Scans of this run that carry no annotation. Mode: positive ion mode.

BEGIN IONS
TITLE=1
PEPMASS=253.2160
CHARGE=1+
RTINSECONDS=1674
98.9530 100
197.0820 87
141.0550 70
56.9491 59
81.0311 38
123.1550 35
96.9930 27
68.8990 24
109.1490 23
229.0560 21
150.9921 21
193.1430 18
155.1600 17
111.0060 17
END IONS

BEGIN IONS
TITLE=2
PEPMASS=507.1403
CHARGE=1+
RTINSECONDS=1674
104.0980 100
122.9810 24
240.1250 20
184.0050 20
181.0010 9
123.9830 8
423.7561 6
367.3091 4
325.7570 4
412.1511 4
382.0981 4
END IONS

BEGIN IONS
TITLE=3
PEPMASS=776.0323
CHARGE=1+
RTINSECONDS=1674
513.9360 100
471.9330 74
184.0120 61
390.4150 60
609.0360 53
582.2670 45
429.8590 40
512.0190 33
485.9030 33
546.0121 31
581.0840 30
581.8940 30
555.9921 29
518.2550 29
END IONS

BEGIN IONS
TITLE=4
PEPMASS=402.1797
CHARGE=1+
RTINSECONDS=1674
99.0680 100
225.9460 66
296.0641 66
225.0470 57
240.0810 40
100.0450 38
222.0650 32
239.1021 29
171.0921 26
300.0830 23
221.0650 22
148.9760 22
73.0350 15
91.0911 14
END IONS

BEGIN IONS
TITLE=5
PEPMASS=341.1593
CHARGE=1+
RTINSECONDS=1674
99.0230 100
72.9520 86
91.0441 81
324.9490 34
54.9771 19
56.9450 12
70.9600 11
323.3990 5
81.0460 5
257.0590 4
83.1010 4
END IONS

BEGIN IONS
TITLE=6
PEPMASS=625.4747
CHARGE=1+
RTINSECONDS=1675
569.5400 100
513.3660 95
239.0550 79
225.0161 60
295.1210 43
221.1210 41
240.1351 38
299.9670 27
149.0260 27
296.1421 26
370.0850 24
226.0161 24
299.1111 21
167.0381 20
END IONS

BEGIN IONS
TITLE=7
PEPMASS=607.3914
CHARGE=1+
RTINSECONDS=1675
495.3170 100
551.3530 45
439.2451 30
383.1161 6
END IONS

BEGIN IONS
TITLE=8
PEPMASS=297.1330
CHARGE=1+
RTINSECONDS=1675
226.9940 100
73.0370 38
224.9601 37
56.9700 34
282.9840 32
91.0841 31
54.8940 30
81.1050 26
133.0181 20
226.0370 19
83.1001 19
69.0671 19
71.0920 16
93.1110 16
END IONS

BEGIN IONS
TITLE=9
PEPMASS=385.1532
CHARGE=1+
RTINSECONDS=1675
227.0810 100
241.1980 44
222.9990 42
224.9280 34
226.0270 31
91.0580 31
225.2640 28
331.0461 28
221.0960 24
222.0481 23
167.1080 23
301.2810 23
300.8951 22
239.2030 20
END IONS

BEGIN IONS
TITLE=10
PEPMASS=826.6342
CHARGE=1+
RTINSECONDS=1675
184.0831 100
185.0081 15
645.5190 15
86.0470 7
END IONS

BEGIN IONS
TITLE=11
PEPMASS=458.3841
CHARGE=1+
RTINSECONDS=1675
127.0500 100
308.2610 72
181.1041 29
402.1540 23
203.1601 20
152.9720 17
88.0841 17
199.0810 17
109.1290 17
185.1281 14
387.2850 13
133.0871 11
70.9590 9
346.1591 9
END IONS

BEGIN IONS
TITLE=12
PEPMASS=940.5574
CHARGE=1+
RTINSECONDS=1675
554.3600 100
285.9160 65
506.2381 54
242.1350 42
184.1620 35
86.0051 31
95.0681 22
711.5920 15
655.5430 13
562.1950 13
298.9960 13
651.7281 12
894.3740 12
286.3581 12
END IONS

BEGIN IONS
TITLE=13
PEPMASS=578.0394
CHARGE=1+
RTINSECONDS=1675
535.8331 100
493.6741 83
406.3411 46
216.2330 45
290.9861 32
476.2101 32
526.5771 31
544.5591 30
507.8130 28
390.0361 28
184.1270 28
202.1210 27
419.8000 24
391.7701 22
END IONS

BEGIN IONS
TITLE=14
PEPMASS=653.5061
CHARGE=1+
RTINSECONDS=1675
597.5410 100
95.0311 66
81.0590 47
91.1031 43
109.0510 40
541.4390 35
119.0800 31
71.0220 31
105.0960 29
93.0390 29
67.0230 24
85.0770 24
79.0380 23
133.1070 22
END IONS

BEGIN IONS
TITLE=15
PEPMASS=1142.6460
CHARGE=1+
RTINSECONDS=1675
119.1390 100
613.4640 53
629.3180 36
475.2170 35
449.2230 28
711.2941 27
678.6110 23
549.0730 22
858.5541 17
695.4420 16
392.9571 15
713.4680 15
540.8170 14
694.9580 14
END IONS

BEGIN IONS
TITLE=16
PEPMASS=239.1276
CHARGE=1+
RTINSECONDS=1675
221.0331 100
91.0830 66
89.0650 55
73.0240 39
104.9700 34
56.9671 33
133.1390 19
81.0690 16
69.0090 16
123.1280 16
83.0440 15
119.1311 14
109.1051 14
95.0000 14
END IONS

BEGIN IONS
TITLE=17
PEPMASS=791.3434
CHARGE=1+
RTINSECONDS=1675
315.3370 100
184.0591 61
314.2810 57
733.6170 40
775.3770 36
651.6230 12
146.9570 12
609.5690 10
86.1061 9
264.3231 8
307.3360 5
END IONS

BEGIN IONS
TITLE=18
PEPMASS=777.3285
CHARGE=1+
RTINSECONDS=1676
184.1030 100
760.3431 68
316.3490 51
317.3450 40
385.2720 34
386.2870 32
314.3271 29
185.0550 26
315.2801 15
594.5750 14
146.9711 14
718.5510 9
392.3810 9
95.1000 8
END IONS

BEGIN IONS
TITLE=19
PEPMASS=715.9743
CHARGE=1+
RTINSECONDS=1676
512.0460 100
469.9540 91
579.9840 82
607.0250 69
426.7230 61
385.7600 51
511.7090 50
184.0800 49
427.8410 48
543.7580 43
522.8171 42
564.9720 41
515.9480 36
384.8590 34
END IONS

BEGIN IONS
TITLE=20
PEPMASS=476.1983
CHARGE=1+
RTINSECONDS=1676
142.0530 100
372.0651 46
223.0720 40
227.1450 36
225.1120 33
239.2270 31
240.9750 31
226.0440 28
301.7410 27
123.0960 26
423.1990 25
371.1530 24
240.0480 23
298.1540 23
END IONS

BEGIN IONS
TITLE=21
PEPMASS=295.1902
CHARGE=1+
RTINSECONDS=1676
225.0741 100
91.0760 24
72.9980 18
226.9920 17
56.9470 11
END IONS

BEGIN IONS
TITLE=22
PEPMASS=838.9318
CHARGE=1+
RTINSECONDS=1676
183.8780 100
87.9191 20
126.0410 12
524.3630 7
104.8700 7
END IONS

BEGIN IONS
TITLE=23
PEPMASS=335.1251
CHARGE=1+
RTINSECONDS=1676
148.8721 100
123.0410 52
85.0170 28
81.0700 25
57.0130 25
317.2970 23
109.0450 21
158.8910 14
95.0800 14
88.9851 13
66.9420 13
200.9660 13
71.0140 11
240.7361 10
END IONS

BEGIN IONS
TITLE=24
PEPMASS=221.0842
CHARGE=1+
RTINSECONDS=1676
149.0211 100
73.0421 16
91.0031 13
93.0770 9
208.9880 9
177.0510 7
56.9821 6
121.0300 5
74.9870 5
95.0490 5
74.0000 4
END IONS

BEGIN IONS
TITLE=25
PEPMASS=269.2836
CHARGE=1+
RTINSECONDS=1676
99.0510 100
54.8921 33
83.0061 8
68.9820 8
95.0500 7
80.9731 5
97.0480 5
85.1111 5
213.1040 5
125.0560 5
109.0460 5
71.0611 4
END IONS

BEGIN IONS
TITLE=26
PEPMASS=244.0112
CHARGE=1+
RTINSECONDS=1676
115.0560 100
69.0020 51
161.9800 23
83.0670 21
96.9930 20
55.0170 17
95.0420 10
108.9991 9
139.9980 9
189.9211 8
169.0150 8
56.9030 8
132.9771 7
147.0250 7
END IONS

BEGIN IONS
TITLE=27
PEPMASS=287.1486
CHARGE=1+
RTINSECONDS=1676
99.0161 100
68.9520 77
269.0910 66
54.9940 40
123.0980 36
162.9520 29
147.0750 29
245.1661 27
109.1360 27
62.9131 27
229.0810 24
57.0380 22
172.9421 21
70.8901 20
END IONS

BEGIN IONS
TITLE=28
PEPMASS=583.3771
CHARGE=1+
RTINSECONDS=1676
527.4450 100
471.3560 74
334.7251 63
123.1421 38
216.0580 33
279.2440 29
102.0650 28
80.9390 27
504.5491 19
485.2490 18
97.1190 18
197.0091 18
548.5300 16
476.3220 16
END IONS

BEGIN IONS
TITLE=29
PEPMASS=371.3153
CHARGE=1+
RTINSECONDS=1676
286.9850 100
72.9530 85
90.9850 60
285.1060 58
357.0460 51
111.0400 38
128.9960 32
130.1360 32
286.0091 23
74.9970 20
93.0060 19
146.9511 18
150.9901 17
149.1490 17
END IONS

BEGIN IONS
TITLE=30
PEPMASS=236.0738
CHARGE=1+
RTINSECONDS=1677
219.0580 100
141.0260 54
95.0141 48
56.9721 40
180.0780 33
104.0950 18
58.0111 16
76.9831 14
56.0280 11
105.0000 11
179.0191 7
58.9450 6
133.1250 5
159.1270 5
END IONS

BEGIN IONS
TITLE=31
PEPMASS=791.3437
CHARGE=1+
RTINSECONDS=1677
184.0361 100
316.3810 44
315.2960 39
734.5950 32
776.3630 24
610.5660 18
185.0690 16
264.2250 15
314.3690 14
652.5660 14
146.9910 13
265.2830 6
588.5811 5
END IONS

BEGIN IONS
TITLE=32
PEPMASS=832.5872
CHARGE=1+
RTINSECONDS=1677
650.6510 100
184.1140 77
774.5770 36
146.9850 23
649.5541 15
86.0361 13
628.5740 11
184.9491 11
314.3841 5
END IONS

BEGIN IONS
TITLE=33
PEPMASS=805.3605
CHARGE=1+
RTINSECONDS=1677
622.5801 100
746.5630 36
184.0450 28
314.3780 27
146.9630 21
621.5170 15
86.0500 13
328.3961 8
600.5970 7
552.3281 7
788.2930 7
496.3320 7
608.3450 6
184.9980 5
END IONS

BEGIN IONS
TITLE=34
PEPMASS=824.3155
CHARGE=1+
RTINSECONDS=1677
184.0080 100
185.0361 20
186.0390 7
86.0380 5
END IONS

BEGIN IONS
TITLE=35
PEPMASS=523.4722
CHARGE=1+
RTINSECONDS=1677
184.0551 100
104.0630 73
506.3900 19
86.0900 7
95.0561 7
81.0331 5
56.9721 5
109.0841 5
85.1090 4
341.3091 4
END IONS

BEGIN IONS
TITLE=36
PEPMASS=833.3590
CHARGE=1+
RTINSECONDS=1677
184.0910 100
651.6160 46
775.6030 19
147.0040 11
86.1100 11
629.6331 8
314.3451 6
END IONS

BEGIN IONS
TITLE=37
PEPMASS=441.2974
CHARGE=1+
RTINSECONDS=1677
99.0100 100
352.0370 40
385.1390 24
381.2910 13
329.0981 11
328.0430 9
158.9581 8
384.1640 7
181.0461 7
265.2180 6
109.0881 5
81.1040 5
57.0190 5
135.1460 5
END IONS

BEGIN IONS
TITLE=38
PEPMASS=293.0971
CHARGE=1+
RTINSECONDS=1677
101.0100 100
123.0480 94
148.9590 56
197.1131 14
56.9370 12
275.1411 10
95.1280 10
108.9920 9
205.2570 9
82.9920 8
135.1420 6
84.9361 6
191.0701 6
265.0141 6
END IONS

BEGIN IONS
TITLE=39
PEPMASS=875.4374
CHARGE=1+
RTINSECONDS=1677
184.0470 100
817.4460 36
184.9780 22
162.8790 19
102.0350 8
817.8130 8
655.5380 6
693.3880 6
186.2390 5
625.5710 5
103.1421 5
808.5130 4
END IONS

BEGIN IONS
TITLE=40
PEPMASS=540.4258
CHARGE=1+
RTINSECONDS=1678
340.3491 100
522.4860 39
123.1310 24
284.2061 21
283.3030 19
301.0560 14
504.4890 11
302.2040 10
300.3250 8
507.0091 8
266.2340 8
302.9071 7
285.3260 7
522.9841 7
END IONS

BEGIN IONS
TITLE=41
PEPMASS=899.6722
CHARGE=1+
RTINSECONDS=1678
184.0930 100
185.0040 15
86.0640 12
125.0250 7
END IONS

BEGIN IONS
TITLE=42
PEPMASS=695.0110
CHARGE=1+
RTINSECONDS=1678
553.0480 100
510.9280 50
468.8560 46
426.8391 43
525.8181 35
585.0440 24
384.7010 21
441.8581 18
634.9740 13
483.6510 13
399.7731 11
440.8290 10
398.7941 9
385.0870 7
END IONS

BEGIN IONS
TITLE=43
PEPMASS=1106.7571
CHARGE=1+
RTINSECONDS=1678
262.2361 100
602.6100 27
280.2470 11
250.1721 7
584.6810 7
572.5640 6
END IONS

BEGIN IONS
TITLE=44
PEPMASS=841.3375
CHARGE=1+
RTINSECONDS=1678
184.1241 100
185.0520 35
186.0630 22
314.2630 9
86.1190 6
END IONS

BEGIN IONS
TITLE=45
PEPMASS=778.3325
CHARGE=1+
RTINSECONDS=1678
389.3060 100
184.0500 47
361.2370 42
761.3461 37
637.6390 28
418.4210 25
390.2210 19
595.4990 15
147.0580 12
95.0870 11
719.5730 11
203.0930 9
184.9910 8
133.1510 8
END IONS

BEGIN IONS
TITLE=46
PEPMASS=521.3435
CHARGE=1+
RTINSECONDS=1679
184.0461 100
503.3440 20
184.9420 18
105.0790 10
264.1850 9
222.9630 8
86.0341 6
465.0990 6
148.9580 5
465.4410 4
283.0891 4
END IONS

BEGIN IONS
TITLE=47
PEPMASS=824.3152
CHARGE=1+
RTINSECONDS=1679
184.0701 100
315.3321 30
185.0280 28
314.3360 20
186.0661 12
86.0851 7
END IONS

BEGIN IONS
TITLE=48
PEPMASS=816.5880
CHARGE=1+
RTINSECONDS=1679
184.1460 100
758.5350 38
185.0231 25
634.5870 23
186.1320 15
86.0960 13
146.9790 9
612.5551 4
633.4460 4
END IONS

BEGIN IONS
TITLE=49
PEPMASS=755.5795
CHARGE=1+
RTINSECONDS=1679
184.0670 100
185.0271 29
186.0520 11
570.5421 11
86.1060 4
END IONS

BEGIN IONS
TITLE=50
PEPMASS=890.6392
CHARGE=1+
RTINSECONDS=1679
184.0300 100
264.2810 38
630.5941 13
792.7600 9
86.0000 8
252.2800 5
END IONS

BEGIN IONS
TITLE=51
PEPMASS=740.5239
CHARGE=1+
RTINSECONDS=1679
184.0871 100
363.2971 52
185.1120 29
599.5950 17
681.5311 14
378.3961 12
186.0641 10
147.0030 5
95.1080 5
313.3770 5
280.3040 5
109.0720 4
END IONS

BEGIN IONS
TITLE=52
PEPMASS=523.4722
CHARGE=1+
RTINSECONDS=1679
184.0871 100
104.1380 64
185.0201 26
507.3850 19
56.9930 12
71.0321 11
95.0020 8
85.1040 7
83.0651 7
81.0430 6
342.3610 5
86.0930 5
240.1991 5
123.0890 5
END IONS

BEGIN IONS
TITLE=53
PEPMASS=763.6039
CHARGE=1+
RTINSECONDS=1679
184.0860 100
184.9950 28
186.0181 13
END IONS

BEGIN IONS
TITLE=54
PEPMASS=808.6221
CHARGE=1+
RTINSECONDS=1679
184.0990 100
625.5770 22
749.6130 12
147.0051 9
603.6300 7
END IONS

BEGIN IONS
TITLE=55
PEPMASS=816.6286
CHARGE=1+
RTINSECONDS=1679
184.0531 100
185.0611 34
186.1201 33
757.5521 23
633.5560 13
86.0660 8
187.0710 6
END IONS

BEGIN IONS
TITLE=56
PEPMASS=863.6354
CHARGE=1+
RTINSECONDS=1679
184.0831 100
185.0930 16
86.0120 9
603.5911 9
680.4360 7
147.0320 7
680.7530 6
286.2470 5
804.6260 5
265.3140 5
264.2151 5
679.4790 4
END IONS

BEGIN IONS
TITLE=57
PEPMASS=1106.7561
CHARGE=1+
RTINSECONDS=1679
262.2671 100
263.2411 54
603.7810 35
602.6750 18
280.2020 15
585.5240 13
250.3050 12
END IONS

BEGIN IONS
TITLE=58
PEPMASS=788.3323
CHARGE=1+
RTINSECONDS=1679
184.0520 100
185.0430 30
186.0370 17
315.3141 10
314.3611 5
86.0791 4
END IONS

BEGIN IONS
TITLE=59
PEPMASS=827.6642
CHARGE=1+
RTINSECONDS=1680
184.0101 100
646.5580 21
185.0630 10
770.5430 6
146.9091 5
END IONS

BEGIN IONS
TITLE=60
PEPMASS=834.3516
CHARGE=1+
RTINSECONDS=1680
184.1420 100
652.5790 96
776.5671 37
146.9180 22
86.0950 17
185.0741 13
651.6060 13
630.6240 11
END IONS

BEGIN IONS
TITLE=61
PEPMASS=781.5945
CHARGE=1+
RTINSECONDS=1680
184.0670 100
598.5120 59
722.5870 33
146.9870 30
576.5590 20
86.1021 16
185.0520 13
597.4760 8
END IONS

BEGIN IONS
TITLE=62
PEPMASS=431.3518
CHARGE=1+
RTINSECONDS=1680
167.0421 100
360.9550 52
165.0280 44
56.9850 29
413.3080 28
151.0170 26
360.4021 25
85.0890 24
193.1340 24
71.0100 24
207.0801 24
73.1020 20
166.0150 20
202.9361 17
END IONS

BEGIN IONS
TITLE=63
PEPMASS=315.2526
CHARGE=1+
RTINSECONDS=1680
139.1770 100
203.1111 79
121.0870 45
149.0250 45
57.0430 37
91.0720 36
226.0780 36
71.0950 34
54.9090 32
81.0170 29
97.0281 25
185.0790 21
92.0021 20
68.9921 17
END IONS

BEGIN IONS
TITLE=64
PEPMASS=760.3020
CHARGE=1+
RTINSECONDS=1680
183.9360 100
186.0370 4
END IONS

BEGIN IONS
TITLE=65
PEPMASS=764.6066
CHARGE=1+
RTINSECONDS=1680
184.0750 100
185.0670 29
185.9980 22
262.2390 9
623.4460 9
705.5620 7
86.0820 4
END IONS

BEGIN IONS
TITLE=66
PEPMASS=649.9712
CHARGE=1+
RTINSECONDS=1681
551.9951 100
524.9241 24
383.7870 24
509.8750 21
425.6890 21
467.7661 19
583.9861 15
468.1460 15
400.0091 7
355.9131 7
424.9620 7
441.2620 6
359.0600 6
440.4510 5
END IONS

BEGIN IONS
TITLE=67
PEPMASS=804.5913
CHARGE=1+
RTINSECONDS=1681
621.5211 100
745.5280 37
184.1210 25
551.3420 22
495.2831 20
146.9980 18
607.4901 16
663.5340 13
86.0540 13
599.5720 11
313.2191 6
387.2930 4
END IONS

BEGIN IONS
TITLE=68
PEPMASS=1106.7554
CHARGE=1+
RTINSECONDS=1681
262.2480 100
263.2621 58
603.5910 21
604.6761 19
280.3040 13
264.3100 12
585.6240 11
586.6770 10
1090.8770 7
749.4880 7
281.2500 7
602.7900 5
END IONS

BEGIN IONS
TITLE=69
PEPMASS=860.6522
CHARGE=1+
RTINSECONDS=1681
677.5930 100
801.5460 37
184.0350 33
146.9960 29
860.6641 25
655.6730 21
86.1030 14
END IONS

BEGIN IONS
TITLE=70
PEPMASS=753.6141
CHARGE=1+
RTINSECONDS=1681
184.0320 100
185.0020 31
570.6750 16
186.0291 12
86.0691 4
END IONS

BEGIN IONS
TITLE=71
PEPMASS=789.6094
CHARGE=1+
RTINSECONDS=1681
184.0511 100
185.0681 26
186.0580 15
315.2671 5
END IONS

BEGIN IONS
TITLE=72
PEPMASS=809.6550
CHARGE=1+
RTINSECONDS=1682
184.1040 100
626.5760 23
750.5760 13
185.0271 12
146.9460 10
604.5200 7
END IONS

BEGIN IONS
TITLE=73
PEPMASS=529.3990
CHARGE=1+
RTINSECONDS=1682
184.0811 100
511.4110 25
86.1160 7
102.1060 7
END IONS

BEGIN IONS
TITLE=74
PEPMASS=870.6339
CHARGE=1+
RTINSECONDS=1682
811.6360 100
687.5231 72
183.9821 29
665.6140 29
146.9190 28
86.0731 24
687.8940 11
109.1320 8
551.5041 7
81.0611 6
812.2020 4
447.3571 4
83.0661 4
END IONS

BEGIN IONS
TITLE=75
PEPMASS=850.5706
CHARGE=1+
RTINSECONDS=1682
184.0480 100
185.0461 27
792.5770 14
186.1350 11
668.6740 8
86.0950 7
162.9250 5
END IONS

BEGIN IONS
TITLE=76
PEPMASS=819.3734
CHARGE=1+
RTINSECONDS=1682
184.0560 100
760.5450 89
636.6090 56
185.0780 14
86.0770 14
146.9970 14
614.5551 12
759.6050 9
71.0541 6
635.6080 6
END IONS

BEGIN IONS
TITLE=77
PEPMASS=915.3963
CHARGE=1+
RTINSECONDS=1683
142.0970 100
528.5751 22
87.9510 22
184.0830 17
647.4780 15
506.3330 12
506.6811 11
529.2541 10
86.0250 9
287.0370 9
771.6641 7
830.6370 6
241.8971 5
555.2380 5
END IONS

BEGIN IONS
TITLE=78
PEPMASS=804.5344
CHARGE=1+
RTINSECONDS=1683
621.5541 100
745.5341 38
184.0271 23
146.9411 19
607.4410 10
599.5051 10
551.4161 8
495.3220 7
387.2780 6
663.5900 5
313.3350 5
END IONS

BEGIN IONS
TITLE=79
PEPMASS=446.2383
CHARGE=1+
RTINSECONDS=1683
99.0081 100
359.9641 95
358.9920 35
73.0510 31
204.1671 23
91.0640 22
341.9740 20
203.1581 19
167.0160 17
148.9790 14
149.9331 10
225.1210 9
92.0500 8
205.1040 8
END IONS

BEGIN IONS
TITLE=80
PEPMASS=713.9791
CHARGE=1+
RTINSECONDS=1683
508.8710 100
424.7790 79
382.8690 51
604.0520 47
512.8810 39
354.7080 32
466.6520 32
589.9191 31
481.7150 25
576.7910 25
540.8420 24
577.0990 19
398.8960 16
467.0891 15
END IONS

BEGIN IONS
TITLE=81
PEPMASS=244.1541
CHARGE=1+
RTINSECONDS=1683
83.0940 100
55.0110 79
160.0140 42
73.0160 26
216.0910 19
188.0380 11
130.0220 10
112.0431 9
226.2861 8
85.0480 8
58.0020 7
57.0560 7
157.9570 6
132.0960 5
END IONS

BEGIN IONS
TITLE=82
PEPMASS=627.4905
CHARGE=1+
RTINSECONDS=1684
515.4240 100
571.4321 58
341.3290 47
459.3050 15
95.0630 12
80.9250 11
203.2280 8
71.1011 8
97.0840 8
91.0440 7
66.9590 6
85.0901 5
123.0750 5
133.1360 5
END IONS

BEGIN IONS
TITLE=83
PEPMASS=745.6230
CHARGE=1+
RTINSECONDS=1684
184.1080 100
604.6251 17
185.0101 12
END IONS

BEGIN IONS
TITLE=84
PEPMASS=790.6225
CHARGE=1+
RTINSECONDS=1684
183.9651 100
185.0130 25
185.9870 13
731.5180 7
86.1131 5
END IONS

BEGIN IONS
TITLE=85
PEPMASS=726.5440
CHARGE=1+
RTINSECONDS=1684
543.5601 100
667.5300 85
337.2931 60
363.2780 26
86.0770 20
542.5341 19
585.4600 19
390.4540 15
146.9970 11
666.5131 10
543.2220 10
95.0431 9
85.0901 8
81.0400 7
END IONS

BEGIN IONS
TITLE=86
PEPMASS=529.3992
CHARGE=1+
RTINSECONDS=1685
184.0880 100
104.0930 83
185.0300 31
105.1141 17
512.4401 16
369.2600 15
102.1130 6
86.0631 5
347.3641 4
END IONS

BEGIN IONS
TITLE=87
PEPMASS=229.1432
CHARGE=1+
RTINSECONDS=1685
100.0790 100
54.9420 26
69.0370 22
88.0790 16
114.1140 15
57.0170 13
108.0570 12
95.0070 11
151.0301 11
83.1020 9
70.9891 7
109.0090 6
67.0661 6
142.0590 6
END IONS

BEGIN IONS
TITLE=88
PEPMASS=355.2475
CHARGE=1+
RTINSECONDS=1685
285.0211 100
90.9891 66
73.0871 56
56.9510 17
267.1260 15
268.9190 14
249.0960 13
109.1360 7
277.2040 7
95.0740 6
71.0041 5
85.0530 4
67.0540 4
193.1250 4
END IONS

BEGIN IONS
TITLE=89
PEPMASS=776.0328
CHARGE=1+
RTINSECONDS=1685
315.3350 100
316.2550 96
183.9991 46
314.2950 27
185.0751 14
510.9231 12
578.9410 8
185.9920 8
715.9930 8
514.9240 7
606.0520 7
542.8510 6
385.1431 6
426.8661 6
END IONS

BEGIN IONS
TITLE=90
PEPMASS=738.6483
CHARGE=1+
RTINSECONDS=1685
184.0800 100
185.1030 28
599.5441 15
186.1140 11
681.4910 9
363.3240 8
146.9321 5
END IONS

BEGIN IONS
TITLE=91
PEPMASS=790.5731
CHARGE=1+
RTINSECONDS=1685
184.0880 100
185.0540 29
186.0760 14
86.0480 6
731.5081 4
END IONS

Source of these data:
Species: Homo sapiens
MS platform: Orbitrap Eclipse
Study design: Lipidomics of NIST SRM 1950 reference plasma was used to test a capillary LC/nanoelectrospray method on an Orbitrap Tribrid instrument. MS/MS acquisition in the Orbitrap analyzer was compared with acquisition in the quadrupole linear ion trap (QLT), each in triplicate.
This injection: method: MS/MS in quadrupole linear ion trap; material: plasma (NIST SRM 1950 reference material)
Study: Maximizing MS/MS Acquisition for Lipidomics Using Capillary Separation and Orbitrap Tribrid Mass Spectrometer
